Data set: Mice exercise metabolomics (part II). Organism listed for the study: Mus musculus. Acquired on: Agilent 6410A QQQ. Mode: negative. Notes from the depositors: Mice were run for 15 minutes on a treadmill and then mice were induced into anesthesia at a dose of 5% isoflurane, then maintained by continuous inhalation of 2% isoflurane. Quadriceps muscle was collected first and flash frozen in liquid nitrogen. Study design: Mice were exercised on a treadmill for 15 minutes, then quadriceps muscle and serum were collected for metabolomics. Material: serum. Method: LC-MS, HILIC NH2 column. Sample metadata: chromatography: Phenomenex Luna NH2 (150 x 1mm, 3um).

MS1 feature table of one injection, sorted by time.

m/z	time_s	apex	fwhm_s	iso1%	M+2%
280.985	1912	9.9e2	28	-	-
855.977	1912	8.1e2	8	-	-
185.158	1912	7.3e2	12	-	-
334.150	1912	6.6e2	22	-	-
162.841	1913	8.7e2	39	-	-
335.904	1914	7.0e2	19	-	-
356.997	1914	6.9e2	42	-	-
330.920	1915	1.8e3	55	-	-
1033.986	1915	6.7e2	15	-	-
209.070	1916	8.6e2	17	-	-
136.893	1917	7.6e2	16	-	-
325.025	1918	1.2e3	14	-	-
345.093	1918	8.2e2	33	-	-
241.223	1918	7.9e2	6	-	-
345.088	1919	7.3e2	17	-	-
284.271	1919	7.1e2	9	-	-
311.909	1919	6.6e2	9	-	-
230.987	1922	9.1e2	15	-	-
234.005	1922	7.3e2	9	-	-
330.971	1922	7.1e2	10	-	-
211.933	1923	8.3e2	43	-	-
234.924	1924	1.9e3	39	-	-
332.917	1924	9.0e2	23	-	-
196.906	1925	8.4e2	20	-	-
331.920	1925	7.4e2	16	-	-
287.913	1926	1.5e3	63	-	-
263.057	1926	1.5e3	72	-	-
256.237	1926	1.2e3	10	-	-
177.043	1926	9.5e2	13	-	-
174.960	1926	8.0e2	5	-	-
341.034	1926	7.6e2	57	-	-
311.914	1926	7.2e2	13	-	-
211.067	1926	6.8e2	25	-	-
259.923	1926	6.7e2	16	-	-
276.934	1927	7.4e2	6	-	-
705.993	1928	7.7e2	59	-	-
316.065	1928	6.6e2	54	-	-
544.969	1930	6.6e2	30	-	-
327.019	1931	8.7e2	81	-	-
997.014	1932	1.1e3	144	-	-
214.916	1932	9.9e2	26	-	-
310.902	1934	6.8e2	10	-	-
250.047	1935	6.8e2	12	-	-
193.056	1937	1.9e3	99	-	-
325.021	1937	1.4e3	24	-	-
248.048	1937	1.3e3	7	-	-
311.911	1937	6.5e2	6	-	-
339.035	1938	1.3e3	119	-	-
380.976	1939	7.0e2	45	-	-
289.911	1939	7.0e2	64	-	-
250.041	1939	6.7e2	12	-	-
257.929	1940	1.0e3	17	-	-
284.274	1940	7.9e2	6	-	-
162.842	1940	7.3e2	12	-	-
272.888	1941	1.2e3	10	-	-
280.985	1941	1.1e3	26	-	-
257.924	1941	7.4e2	12	-	-
143.110	1942	1.9e3	70	-	-
196.906	1943	8.5e2	10	-	-
135.974	1943	7.2e2	15	-	-
262.065	1943	7.1e2	15	-	-
287.916	1944	1.2e3	11	-	-
198.957	1944	7.4e2	33	-	-
356.996	1944	7.1e2	12	-	-
173.961	1945	9.2e2	39	-	-
199.173	1945	8.5e2	22	-	-
337.902	1945	6.6e2	74	-	-
134.897	1946	2.2e3	157	-	-
136.939	1946	1.2e3	80	-	-
329.095	1947	7.1e2	56	-	-
174.958	1948	1.2e3	14	-	-
177.045	1949	9.3e2	16	-	-
330.086	1950	6.9e2	12	-	-
259.924	1951	7.8e2	31	-	-
271.089	1951	7.7e2	36	-	-
330.974	1952	8.6e2	8	-	-
160.847	1952	7.4e2	9	-	-
248.045	1953	1.4e3	17	-	-
311.910	1953	7.1e2	11	-	-
330.924	1954	1.7e3	13	-	-
174.956	1954	8.9e2	11	-	-
195.035	1954	8.5e2	32	-	-
162.841	1955	8.7e2	33	-	-
855.979	1955	8.1e2	53	-	-
199.807	1956	9.9e2	43	-	-
271.085	1956	8.6e2	12	-	-
316.067	1956	6.7e2	26	-	-
234.008	1957	9.3e2	17	-	-
311.915	1957	6.9e2	8	-	-
196.904	1958	9.1e2	18	-	-
211.934	1958	6.6e2	17	-	-
293.182	1958	6.6e2	30	-	-
230.986	1959	1.2e3	15	-	-
180.991	1959	9.1e2	27	-	-
365.032	1959	7.3e2	31	-	-
136.895	1959	6.8e2	24	-	-
171.141	1961	2.0e3	108	-	-
235.184	1962	1.6e3	60	-	-
284.269	1962	8.1e2	46	-	-
274.054	1964	1.3e3	68	-	-
209.071	1964	1.0e3	12	-	-
230.990	1964	1.0e3	20	-	-
174.957	1964	9.0e2	52	-	-
276.052	1964	6.8e2	6	-	-
334.150	1965	7.2e2	44	-	-
310.905	1965	6.8e2	33	-	-
263.056	1966	1.3e3	11	-	-
241.217	1966	8.3e2	22	-	-
329.093	1966	8.1e2	19	-	-
214.916	1967	1.0e3	54	-	-
177.044	1967	9.8e2	5	-	-
311.912	1967	7.0e2	22	-	-
325.023	1968	1.5e3	40	-	-
292.891	1968	7.4e2	10	-	-
594.965	1968	7.4e2	36	-	-
211.931	1969	7.2e2	24	-	-
173.959	1970	8.6e2	32	-	-
280.987	1970	6.6e2	15	-	-
256.239	1971	1.6e3	112	-	-
199.171	1971	1.1e3	14	-	-
234.925	1972	1.8e3	41	-	-
272.885	1972	1.3e3	42	-	-
314.910	1973	1.0e3	17	-	-
345.090	1974	9.1e2	48	-	-
257.926	1974	9.1e2	43	-	-
327.025	1975	8.3e2	10	-	-
329.099	1975	6.7e2	6	-	-
364.894	1976	9.6e2	24	-	-
265.150	1977	1.3e3	66	-	-
364.889	1977	9.9e2	44	-	-
177.040	1978	9.4e2	16	-	-
260.918	1978	6.7e2	11	-	-
241.219	1979	8.8e2	14	-	-
356.998	1979	7.4e2	6	-	-
417.074	1980	1.3e3	49	-	-
287.917	1980	9.1e2	9	-	-
292.895	1980	8.3e2	4	-	-
199.175	1981	1.1e3	18	-	-
196.911	1981	7.2e2	7	-	-
430.979	1981	6.9e2	10	-	-
262.066	1981	6.6e2	16	-	-
332.917	1982	9.4e2	50	-	-
313.910	1982	8.6e2	32	-	-
209.066	1983	9.5e2	5	-	-
197.810	1984	2.1e3	157	-	-
330.975	1984	7.3e2	4	-	-
310.904	1985	6.9e2	18	-	-
794.956	1986	7.9e2	7	-	-
694.953	1986	7.1e2	10	-	-
136.938	1987	9.3e2	10	-	-
794.949	1987	7.9e2	37	-	-
250.043	1987	7.2e2	29	-	-
208.073	1988	1.8e3	122	-	-
274.051	1988	1.1e3	8	-	-
209.069	1988	8.3e2	8	-	-
330.981	1988	8.0e2	6	-	-
271.087	1988	7.9e2	11	-	-
544.968	1988	6.5e2	17	-	-
195.036	1989	8.4e2	16	-	-
494.970	1990	6.5e2	55	-	-
225.079	1991	7.4e2	18	-	-
274.056	1992	1.2e3	19	-	-
129.094	1992	1.2e3	98	-	-
271.161	1992	1.1e3	61	-	-
160.844	1992	9.0e2	93	-	-
292.896	1992	8.1e2	8	-	-
234.006	1992	7.7e2	37	-	-
130.994	1993	1.1e3	36	-	-
287.913	1994	1.3e3	38	-	-
280.985	1995	8.9e2	18	-	-
293.180	1995	7.3e2	25	-	-
644.959	1995	6.5e2	12	-	-
396.869	1996	7.0e2	33	-	-
199.171	1997	9.3e2	17	-	-
196.906	1999	9.1e2	38	-	-
330.083	1999	8.6e2	40	-	-
173.959	1999	6.8e2	6	-	-
208.074	2000	1.9e3	83	-	-
162.843	2000	9.3e2	13	-	-
329.095	2000	9.1e2	55	-	-
968.003	2000	7.6e2	29	-	-
241.220	2001	7.4e2	15	-	-
143.110	2003	1.7e3	44	-	-
435.085	2003	7.7e2	74	-	-
177.044	2004	1.2e3	15	-	-
265.150	2004	1.2e3	29	-	-
339.034	2004	1.2e3	20	-	-
311.911	2004	8.9e2	40	-	-
316.064	2004	7.8e2	64	-	-
211.065	2004	7.2e2	10	-	-
195.035	2004	6.8e2	32	-	-
199.806	2005	1.3e3	53	-	-
180.990	2006	9.3e2	32	-	-
136.896	2006	7.3e2	29	-	-
341.031	2006	7.1e2	17	-	-
314.908	2007	1.1e3	44	-	-
162.840	2008	1.1e3	59	-	-
330.976	2008	9.9e2	13	-	-
136.939	2009	1.0e3	20	-	-
141.019	2009	9.1e2	57	-	-
174.957	2010	1.1e3	27	-	-
855.979	2010	7.1e2	31	-	-
284.268	2011	7.9e2	42	-	-
388.132	2011	7.7e2	15	-	-
195.813	2012	1.8e3	89	-	-
334.147	2013	7.8e2	19	-	-
194.908	2015	1.9e3	25	-	-
214.914	2015	1.1e3	24	-	-
310.901	2016	7.3e2	22	-	-
326.025	2016	6.9e2	8	-	-
271.086	2017	9.1e2	16	-	-
365.032	2017	7.7e2	35	-	-
289.910	2017	7.2e2	36	-	-
248.045	2018	1.7e3	28	-	-
272.885	2018	1.2e3	43	-	-
275.109	2018	7.4e2	27	-	-
280.982	2019	9.2e2	9	-	-
257.925	2019	8.1e2	14	-	-
967.999	2019	7.8e2	34	-	-
444.977	2019	7.6e2	10	-	-
331.920	2019	6.7e2	36	-	-
332.916	2020	8.0e2	7	-	-
234.004	2020	7.4e2	13	-	-
209.070	2022	1.1e3	33	-	-
705.991	2024	7.1e2	47	-	-
345.092	2026	9.1e2	49	-	-
284.272	2026	7.0e2	8	-	-
230.989	2027	1.2e3	6	-	-
332.919	2028	1.0e3	52	-	-
280.986	2028	9.1e2	11	-	-
180.994	2028	9.0e2	24	-	-
311.911	2028	7.0e2	19	-	-
314.907	2029	1.3e3	71	-	-
257.928	2029	1.0e3	10	-	-
380.975	2029	8.5e2	14	-	-
329.920	2029	6.9e2	8	-	-
134.896	2030	2.1e3	73	-	-
171.140	2030	1.9e3	41	-	-
364.890	2030	9.2e2	46	-	-
234.002	2030	7.9e2	12	-	-
227.202	2032	1.4e3	46	-	-
313.911	2032	7.9e2	91	-	-
173.958	2032	7.7e2	35	-	-
435.080	2032	6.9e2	8	-	-
326.029	2033	7.5e2	47	-	-
435.090	2033	7.4e2	15	-	-
259.923	2033	7.3e2	28	-	-
233.926	2034	1.9e3	67	-	-
234.922	2034	1.8e3	12	-	-
274.051	2034	1.3e3	6	-	-
265.150	2035	1.0e3	60	-	-
214.916	2035	8.5e2	64	-	-
250.038	2035	8.4e2	6	-	-
332.915	2035	8.1e2	8	-	-
129.094	2036	1.1e3	46	-	-
177.043	2036	9.5e2	29	-	-
259.921	2036	7.8e2	15	-	-
198.954	2036	7.3e2	17	-	-
271.087	2037	9.5e2	30	-	-
196.905	2038	8.7e2	25	-	-
292.894	2039	1.0e3	35	-	-
280.982	2039	8.3e2	15	-	-
234.007	2039	8.0e2	7	-	-
263.056	2040	1.4e3	112	-	-
271.159	2040	9.6e2	61	-	-
199.170	2041	9.4e2	12	-	-
235.182	2042	1.3e3	41	-	-
339.036	2042	1.3e3	54	-	-
417.075	2044	1.1e3	37	-	-
197.809	2046	2.2e3	49	-	-
130.995	2047	1.1e3	26	-	-
211.066	2047	7.6e2	39	-	-
330.978	2048	7.6e2	10	-	-
234.007	2048	6.9e2	5	-	-
280.987	2049	7.8e2	9	-	-
257.925	2050	8.4e2	14	-	-
272.887	2051	1.4e3	25	-	-
380.980	2051	7.9e2	19	-	-
176.050	2052	2.1e3	8	-	-
121.034	2052	7.6e2	8	-	-
316.065	2052	6.9e2	24	-	-
287.915	2053	1.1e3	69	-	-
330.085	2053	7.5e2	23	-	-
259.924	2053	6.7e2	10	-	-
276.933	2053	6.5e2	19	-	-
327.021	2056	8.0e2	28	-	-
271.089	2056	7.3e2	12	-	-
284.274	2056	6.8e2	13	-	-
171.141	2059	2.1e3	56	-	-
257.926	2060	1.1e3	39	-	-
195.035	2060	8.2e2	25	-	-
356.995	2060	6.6e2	5	-	-
208.071	2061	1.5e3	11	-	-
272.884	2061	8.6e2	7	-	-
330.971	2061	8.1e2	9	-	-
234.002	2062	7.8e2	22	-	-
806.997	2062	7.5e2	15	-	-
365.032	2063	8.2e2	27	-	-
209.071	2064	9.1e2	29	-	-
250.042	2064	8.0e2	24	-	-
326.032	2064	7.3e2	29	-	-
332.913	2065	1.0e3	9	-	-
130.993	2067	1.0e3	7	-	-
162.840	2068	7.8e2	14	-	-
310.906	2068	6.6e2	18	-	-
241.217	2070	7.2e2	14	-	-
330.085	2070	6.6e2	8	-	-
174.955	2071	8.2e2	16	-	-
341.035	2071	6.7e2	38	-	-
230.988	2072	1.2e3	26	-	-
199.807	2073	1.3e3	71	-	-
274.054	2075	1.2e3	22	-	-
241.221	2076	7.9e2	26	-	-
248.048	2077	1.6e3	12	-	-
208.076	2077	1.6e3	20	-	-
271.089	2077	7.8e2	10	-	-
271.160	2078	9.4e2	9	-	-
326.033	2078	6.8e2	7	-	-
271.085	2079	7.5e2	19	-	-
174.960	2080	7.6e2	9	-	-
212.935	2081	7.3e2	6	-	-
544.968	2082	6.8e2	49	-	-
250.983	2083	6.7e2	14	-	-
271.162	2084	6.9e2	4	-	-
316.062	2084	6.6e2	19	-	-
234.004	2086	8.3e2	10	-	-
286.103	2087	6.7e2	9	-	-
177.042	2088	1.1e3	20	-	-
272.884	2088	9.2e2	12	-	-
330.078	2088	7.3e2	6	-	-
365.032	2090	8.5e2	8	-	-
241.218	2092	8.0e2	13	-	-
276.936	2092	6.8e2	9	-	-
250.041	2092	6.7e2	9	-	-
